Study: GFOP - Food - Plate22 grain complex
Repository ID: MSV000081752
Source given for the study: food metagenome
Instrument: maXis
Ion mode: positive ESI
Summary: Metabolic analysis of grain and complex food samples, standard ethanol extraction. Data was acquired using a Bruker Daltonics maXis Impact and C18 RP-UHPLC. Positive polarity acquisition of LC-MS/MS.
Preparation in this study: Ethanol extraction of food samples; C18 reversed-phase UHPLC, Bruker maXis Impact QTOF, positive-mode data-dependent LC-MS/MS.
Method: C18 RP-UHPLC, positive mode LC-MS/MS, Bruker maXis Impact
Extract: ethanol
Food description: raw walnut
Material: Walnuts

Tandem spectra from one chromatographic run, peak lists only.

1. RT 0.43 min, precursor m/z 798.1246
| m/z | norm. int. |
| :-: | :-: |
| 623.0281 | 2.5 |
| 622.0286 | 19.3 |
| 345.0256 | 2.9 |
| 303.0144 | 3.5 |
| 277.0344 | 11.5 |
| 178.1063 | 2.5 |
| 177.1024 | 23.2 |
| 161.0785 | 11.5 |
| 160.0755 | 100.0 |

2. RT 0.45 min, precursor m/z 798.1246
| m/z | norm. int. |
| :-: | :-: |
| 623.0310 | 2.8 |
| 622.0295 | 19.7 |
| 345.0243 | 4.4 |
| 303.0149 | 3.9 |
| 277.0342 | 14.2 |
| 178.1047 | 2.4 |
| 177.1017 | 20.8 |
| 161.0789 | 11.7 |
| 160.0755 | 100.0 |

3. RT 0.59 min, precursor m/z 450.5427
| m/z | norm. int. |
| :-: | :-: |
| 418.9964 | 6.7 |
| 395.9930 | 8.8 |
| 394.9922 | 65.6 |
| 376.9802 | 20.1 |
| 369.0142 | 4.7 |
| 366.9978 | 5.3 |
| 358.9747 | 10.5 |
| 351.0058 | 6.0 |
| 340.9615 | 9.5 |
| 304.0178 | 17.1 |
| 303.0135 | 100.0 |
| 285.0033 | 7.9 |
| 277.0325 | 32.9 |
| 275.0220 | 5.9 |
| 259.0234 | 8.6 |
| 257.0132 | 6.1 |
| 231.0245 | 4.5 |
| 153.0186 | 6.0 |

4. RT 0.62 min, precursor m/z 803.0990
| m/z | norm. int. |
| :-: | :-: |
| 345.0248 | 2.2 |
| 321.0237 | 2.6 |
| 304.0171 | 3.6 |
| 303.0128 | 21.5 |
| 291.0502 | 2.3 |
| 279.0402 | 2.4 |
| 278.0378 | 15.2 |
| 277.0341 | 100.0 |
| 259.0240 | 2.7 |

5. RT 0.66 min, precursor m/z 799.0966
| m/z | norm. int. |
| :-: | :-: |
| 465.0674 | 2.7 |
| 335.0387 | 2.5 |
| 321.0231 | 2.3 |
| 304.0173 | 3.4 |
| 303.0132 | 23.6 |
| 291.0506 | 2.8 |
| 278.0377 | 10.8 |
| 277.0340 | 100.0 |
| 276.0252 | 2.2 |
| 259.0249 | 3.0 |

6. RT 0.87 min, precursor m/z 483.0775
| m/z | norm. int. |
| :-: | :-: |
| 427.0276 | 8.0 |
| 304.0128 | 5.0 |
| 303.0145 | 30.3 |
| 278.0381 | 19.8 |
| 277.0325 | 100.0 |
| 259.0264 | 26.4 |
| 231.0319 | 4.4 |
| 153.0168 | 23.2 |

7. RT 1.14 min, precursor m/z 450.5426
| m/z | norm. int. |
| :-: | :-: |
| 437.0008 | 5.6 |
| 418.9965 | 6.4 |
| 395.9983 | 14.9 |
| 394.9921 | 67.7 |
| 376.9803 | 20.5 |
| 358.9753 | 11.1 |
| 351.0057 | 9.8 |
| 340.9619 | 5.1 |
| 304.9920 | 6.8 |
| 304.0129 | 22.6 |
| 303.0131 | 100.0 |
| 285.0007 | 14.4 |
| 278.0402 | 7.7 |
| 277.0349 | 36.0 |
| 276.0305 | 5.4 |
| 275.0197 | 12.1 |
| 257.0075 | 5.9 |
| 215.0369 | 5.3 |

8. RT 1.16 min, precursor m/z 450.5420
| m/z | norm. int. |
| :-: | :-: |
| 436.9976 | 6.2 |
| 418.9920 | 6.3 |
| 413.0058 | 5.0 |
| 395.9903 | 6.8 |
| 394.9911 | 54.9 |
| 376.9828 | 23.2 |
| 359.9763 | 5.7 |
| 358.9751 | 11.1 |
| 351.0039 | 4.8 |
| 340.9670 | 4.9 |
| 321.0203 | 4.7 |
| 304.0168 | 9.5 |
| 303.0128 | 100.0 |
| 285.0040 | 12.1 |
| 277.0329 | 27.7 |
| 275.0215 | 5.3 |
| 259.0217 | 5.5 |
| 257.0071 | 6.8 |

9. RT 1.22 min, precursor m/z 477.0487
| m/z | norm. int. |
| :-: | :-: |
| 454.0201 | 7.3 |
| 453.0077 | 19.5 |
| 428.0318 | 8.9 |
| 427.0309 | 22.3 |
| 409.0216 | 10.6 |
| 394.9914 | 15.8 |
| 381.0204 | 6.8 |
| 376.9738 | 8.2 |
| 304.0165 | 23.0 |
| 303.0135 | 100.0 |
| 302.9742 | 9.4 |
| 287.0126 | 7.9 |
| 286.0111 | 7.0 |
| 285.0047 | 10.8 |
| 277.0351 | 14.9 |
| 275.0198 | 12.9 |
| 260.0291 | 7.3 |
| 259.0230 | 8.5 |

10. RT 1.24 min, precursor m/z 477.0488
| m/z | norm. int. |
| :-: | :-: |
| 471.0186 | 5.7 |
| 453.0087 | 22.2 |
| 427.0279 | 20.4 |
| 407.0010 | 5.9 |
| 399.0394 | 6.0 |
| 394.9845 | 8.4 |
| 381.0229 | 8.0 |
| 304.0187 | 14.0 |
| 303.0136 | 100.0 |
| 287.0155 | 10.4 |
| 286.0120 | 5.8 |
| 285.0009 | 9.7 |
| 277.0345 | 14.1 |
| 276.0307 | 5.9 |
| 275.0185 | 8.9 |
| 261.0349 | 7.4 |
| 259.0241 | 13.0 |
| 257.0084 | 5.4 |

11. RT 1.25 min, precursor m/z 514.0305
| m/z | norm. int. |
| :-: | :-: |
| 501.9957 | 5.6 |
| 500.9994 | 32.4 |
| 482.9849 | 6.9 |
| 453.0070 | 11.4 |
| 434.9989 | 8.8 |
| 394.9925 | 25.0 |
| 350.9975 | 7.5 |
| 304.0191 | 16.5 |
| 303.0128 | 100.0 |
| 302.0035 | 7.0 |
| 300.9933 | 6.2 |
| 278.0387 | 9.3 |
| 277.0343 | 39.3 |
| 276.0212 | 9.6 |
| 275.0196 | 8.9 |
| 260.9890 | 5.9 |
| 259.0231 | 10.6 |

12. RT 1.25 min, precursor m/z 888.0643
| m/z | norm. int. |
| :-: | :-: |
| 807.0671 | 8.3 |
| 707.0485 | 10.9 |
| 629.0045 | 6.2 |
| 544.9740 | 7.0 |
| 519.0005 | 6.0 |
| 465.0607 | 5.9 |
| 453.0011 | 5.3 |
| 427.0296 | 28.5 |
| 401.0501 | 12.2 |
| 345.0182 | 6.8 |
| 304.0177 | 13.0 |
| 303.0139 | 85.4 |
| 300.9948 | 6.5 |
| 278.0365 | 22.5 |
| 277.0346 | 100.0 |
| 276.0316 | 5.6 |
| 275.0176 | 7.3 |
| 153.0173 | 6.6 |

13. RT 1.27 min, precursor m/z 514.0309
| m/z | norm. int. |
| :-: | :-: |
| 500.9977 | 17.0 |
| 482.9921 | 10.2 |
| 453.0134 | 13.7 |
| 394.9883 | 23.6 |
| 376.9809 | 8.0 |
| 367.0000 | 8.3 |
| 358.9752 | 5.4 |
| 327.0067 | 6.7 |
| 305.0211 | 5.6 |
| 304.0201 | 16.2 |
| 303.0139 | 100.0 |
| 277.0346 | 39.0 |
| 275.0187 | 11.4 |
| 263.9907 | 7.5 |
| 260.0272 | 5.7 |
| 259.0216 | 8.7 |
| 251.0040 | 6.7 |
| 153.0201 | 5.7 |

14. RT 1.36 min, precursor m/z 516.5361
| m/z | norm. int. |
| :-: | :-: |
| 508.9729 | 5.1 |
| 501.9981 | 5.9 |
| 500.9987 | 14.1 |
| 482.9859 | 13.8 |
| 473.0066 | 6.2 |
| 453.0117 | 11.3 |
| 427.0351 | 6.2 |
| 394.9946 | 30.5 |
| 366.9933 | 5.8 |
| 345.0184 | 4.7 |
| 327.0085 | 10.5 |
| 304.0168 | 21.6 |
| 303.0135 | 100.0 |
| 285.0014 | 8.1 |
| 277.0335 | 52.9 |
| 275.0194 | 10.6 |
| 263.9900 | 6.1 |
| 259.0249 | 14.1 |

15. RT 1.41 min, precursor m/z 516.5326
| m/z | norm. int. |
| :-: | :-: |
| 500.9976 | 11.5 |
| 482.9798 | 10.7 |
| 453.0094 | 9.9 |
| 427.0276 | 6.6 |
| 395.9968 | 4.6 |
| 394.9948 | 21.1 |
| 376.9881 | 5.9 |
| 345.0163 | 6.8 |
| 340.9611 | 5.0 |
| 327.0116 | 5.7 |
| 304.0163 | 14.2 |
| 303.0129 | 100.0 |
| 287.0192 | 4.5 |
| 278.0367 | 7.1 |
| 277.0330 | 39.3 |
| 275.0178 | 6.2 |
| 263.9898 | 4.7 |
| 259.0232 | 7.1 |

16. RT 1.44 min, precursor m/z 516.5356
| m/z | norm. int. |
| :-: | :-: |
| 508.9707 | 5.8 |
| 500.9976 | 16.3 |
| 482.9878 | 11.8 |
| 473.0027 | 6.7 |
| 454.9925 | 4.9 |
| 453.0076 | 7.0 |
| 427.0308 | 10.4 |
| 394.9921 | 19.5 |
| 376.9827 | 7.9 |
| 335.0103 | 5.1 |
| 327.0115 | 7.9 |
| 304.0161 | 14.3 |
| 303.0134 | 100.0 |
| 278.0415 | 8.1 |
| 277.0334 | 47.7 |
| 275.0194 | 10.1 |
| 259.0242 | 10.9 |
| 232.9964 | 5.8 |

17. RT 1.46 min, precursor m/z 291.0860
| m/z | norm. int. |
| :-: | :-: |
| 207.0645 | 8.6 |
| 189.0529 | 6.4 |
| 179.0715 | 2.9 |
| 177.0530 | 4.6 |
| 165.0557 | 7.8 |
| 161.0591 | 8.5 |
| 151.0393 | 3.3 |
| 147.0433 | 23.3 |
| 143.0471 | 6.8 |
| 140.0433 | 4.7 |
| 139.0380 | 100.0 |
| 133.0646 | 3.1 |
| 127.0370 | 4.1 |
| 124.0459 | 4.0 |
| 123.0448 | 60.0 |
| 119.0477 | 8.3 |
| 115.0523 | 3.2 |

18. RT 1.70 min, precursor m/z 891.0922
| m/z | norm. int. |
| :-: | :-: |
| 601.1462 | 2.2 |
| 589.0878 | 3.0 |
| 429.0373 | 2.5 |
| 428.0311 | 13.4 |
| 427.0293 | 72.6 |
| 402.0551 | 13.8 |
| 401.0506 | 38.8 |
| 400.0396 | 2.0 |
| 305.0204 | 3.0 |
| 304.0167 | 17.3 |
| 303.0143 | 100.0 |
| 302.0045 | 10.8 |
| 300.9960 | 16.5 |
| 277.0315 | 7.0 |
| 276.0263 | 7.0 |
| 275.0173 | 12.3 |
| 247.0227 | 2.8 |
| 153.0199 | 3.4 |

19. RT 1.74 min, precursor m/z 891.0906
| m/z | norm. int. |
| :-: | :-: |
| 589.0901 | 2.6 |
| 429.0355 | 4.1 |
| 428.0324 | 14.9 |
| 427.0297 | 65.5 |
| 402.0539 | 6.9 |
| 401.0512 | 50.6 |
| 305.0176 | 4.4 |
| 304.0188 | 15.2 |
| 303.0131 | 100.0 |
| 302.9530 | 2.7 |
| 302.0020 | 8.1 |
| 300.9969 | 14.0 |
| 287.0168 | 2.0 |
| 277.0305 | 7.6 |
| 276.0247 | 9.9 |
| 275.0162 | 12.5 |
| 153.0194 | 3.6 |

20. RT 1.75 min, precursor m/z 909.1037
| m/z | norm. int. |
| :-: | :-: |
| 909.1011 | 6.5 |
| 445.0385 | 3.0 |
| 429.0368 | 5.2 |
| 428.0343 | 4.8 |
| 427.0290 | 37.6 |
| 402.0543 | 2.7 |
| 401.0525 | 18.0 |
| 399.0292 | 2.7 |
| 345.0241 | 4.3 |
| 321.0201 | 2.8 |
| 304.0161 | 3.3 |
| 303.0122 | 33.8 |
| 301.9984 | 3.1 |
| 300.9991 | 3.8 |
| 278.0360 | 12.5 |
| 277.0341 | 100.0 |
| 276.0245 | 3.0 |
| 275.0141 | 2.5 |

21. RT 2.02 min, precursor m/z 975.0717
| m/z | norm. int. |
| :-: | :-: |
| 975.0756 | 100.0 |
| 493.0048 | 5.1 |
| 472.0221 | 5.0 |
| 471.0193 | 9.6 |
| 454.0102 | 9.8 |
| 453.0078 | 7.8 |
| 428.0365 | 5.1 |
| 303.0093 | 11.3 |
| 278.0357 | 8.5 |
| 277.0360 | 39.1 |
| 153.0174 | 5.6 |

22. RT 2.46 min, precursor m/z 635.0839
| m/z | norm. int. |
| :-: | :-: |
| 447.0557 | 5.8 |
| 427.0324 | 5.1 |
| 345.0228 | 8.2 |
| 321.0201 | 3.3 |
| 304.0161 | 8.9 |
| 303.0144 | 30.4 |
| 278.0390 | 22.9 |
| 277.0341 | 100.0 |
| 276.0244 | 3.2 |
| 259.0193 | 7.5 |
| 195.0290 | 4.2 |
| 153.0185 | 20.3 |

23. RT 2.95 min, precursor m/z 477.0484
| m/z | norm. int. |
| :-: | :-: |
| 454.0173 | 7.3 |
| 453.0060 | 13.3 |
| 427.0316 | 17.5 |
| 409.0213 | 6.7 |
| 382.0355 | 5.0 |
| 381.0201 | 12.8 |
| 304.0185 | 16.3 |
| 303.0132 | 100.0 |
| 286.0100 | 7.2 |
| 284.9991 | 10.9 |
| 277.0360 | 7.9 |
| 275.0216 | 13.6 |
| 261.0414 | 7.5 |
| 260.0315 | 10.3 |
| 259.0223 | 8.4 |
| 257.0052 | 5.8 |
| 167.0714 | 6.2 |
| 153.0202 | 8.6 |

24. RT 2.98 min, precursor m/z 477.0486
| m/z | norm. int. |
| :-: | :-: |
| 453.0097 | 13.4 |
| 428.0378 | 5.0 |
| 427.0305 | 14.5 |
| 410.0253 | 5.6 |
| 409.0192 | 10.7 |
| 394.9970 | 4.6 |
| 381.0211 | 6.0 |
| 304.0177 | 19.2 |
| 303.0134 | 100.0 |
| 286.0120 | 5.4 |
| 285.0052 | 9.3 |
| 277.0317 | 8.1 |
| 275.0149 | 6.0 |
| 261.0370 | 4.0 |
| 260.0300 | 11.5 |
| 259.0221 | 7.5 |
| 245.0069 | 4.5 |
| 166.9981 | 4.4 |

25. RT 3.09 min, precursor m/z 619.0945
| m/z | norm. int. |
| :-: | :-: |
| 602.0214 | 3.8 |
| 558.0184 | 33.0 |
| 541.0096 | 8.0 |
| 540.0062 | 100.0 |
| 477.9901 | 39.8 |
| 475.9928 | 19.4 |
| 457.9843 | 5.9 |
| 455.9874 | 17.4 |
| 415.9744 | 11.6 |
| 413.9776 | 12.9 |
| 393.9701 | 18.0 |
| 391.9721 | 3.5 |
| 353.9552 | 5.1 |
| 351.9581 | 7.9 |
| 331.9532 | 10.8 |
| 291.9403 | 3.4 |
| 289.9423 | 5.0 |
| 153.0182 | 14.8 |

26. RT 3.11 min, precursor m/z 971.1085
| m/z | norm. int. |
| :-: | :-: |
| 953.0872 | 2.9 |
| 615.0614 | 3.7 |
| 544.9860 | 2.8 |
| 483.0789 | 4.4 |
| 472.0222 | 5.6 |
| 471.0193 | 24.4 |
| 465.0670 | 5.1 |
| 454.0113 | 7.8 |
| 453.0099 | 31.0 |
| 445.0439 | 4.0 |
| 428.0346 | 4.0 |
| 427.0305 | 20.1 |
| 321.0244 | 7.7 |
| 304.0168 | 4.0 |
| 303.0128 | 29.6 |
| 279.0390 | 3.3 |
| 278.0377 | 13.1 |
| 277.0339 | 100.0 |

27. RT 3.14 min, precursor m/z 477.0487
| m/z | norm. int. |
| :-: | :-: |
| 453.0090 | 8.7 |
| 427.0300 | 17.8 |
| 409.0223 | 9.9 |
| 407.0043 | 4.1 |
| 394.9915 | 8.3 |
| 381.0256 | 11.8 |
| 371.0411 | 6.7 |
| 304.0172 | 18.5 |
| 303.0128 | 100.0 |
| 287.0179 | 7.7 |
| 285.0022 | 6.4 |
| 277.0335 | 6.9 |
| 275.0177 | 10.1 |
| 261.0375 | 4.6 |
| 260.0304 | 8.0 |
| 259.0222 | 4.9 |
| 257.0103 | 7.1 |
| 153.0182 | 19.3 |

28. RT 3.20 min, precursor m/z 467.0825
| m/z | norm. int. |
| :-: | :-: |
| 453.0092 | 27.1 |
| 435.9999 | 10.7 |
| 434.9988 | 72.7 |
| 409.0192 | 10.8 |
| 408.0139 | 11.7 |
| 407.0026 | 74.5 |
| 379.0090 | 14.2 |
| 363.0140 | 11.2 |
| 312.9985 | 17.1 |
| 305.0165 | 8.5 |
| 304.0157 | 15.0 |
| 303.0136 | 100.0 |
| 287.0171 | 39.1 |
| 277.0334 | 7.0 |
| 185.0085 | 23.4 |
| 166.9970 | 9.4 |
| 153.0184 | 94.8 |
| 139.0021 | 22.6 |

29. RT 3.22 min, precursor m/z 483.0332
| m/z | norm. int. |
| :-: | :-: |
| 453.0065 | 3.9 |
| 434.9959 | 4.5 |
| 394.9971 | 3.4 |
| 303.0136 | 11.4 |
| 278.0378 | 5.9 |
| 277.0370 | 10.8 |
| 275.0207 | 4.3 |
| 237.0450 | 4.3 |
| 171.0307 | 3.6 |
| 154.0213 | 9.0 |
| 153.0176 | 100.0 |

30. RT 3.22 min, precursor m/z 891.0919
| m/z | norm. int. |
| :-: | :-: |
| 589.0783 | 3.1 |
| 463.0553 | 2.3 |
| 429.0333 | 3.8 |
| 428.0329 | 14.6 |
| 427.0299 | 78.2 |
| 403.0558 | 2.8 |
| 402.0543 | 9.7 |
| 401.0509 | 43.5 |
| 400.0431 | 2.8 |
| 399.0350 | 6.0 |
| 304.0164 | 14.4 |
| 303.0131 | 100.0 |
| 302.0063 | 11.3 |
| 300.9976 | 17.5 |
| 277.0347 | 16.2 |
| 276.0271 | 8.7 |
| 275.0181 | 15.0 |
| 247.0212 | 2.4 |
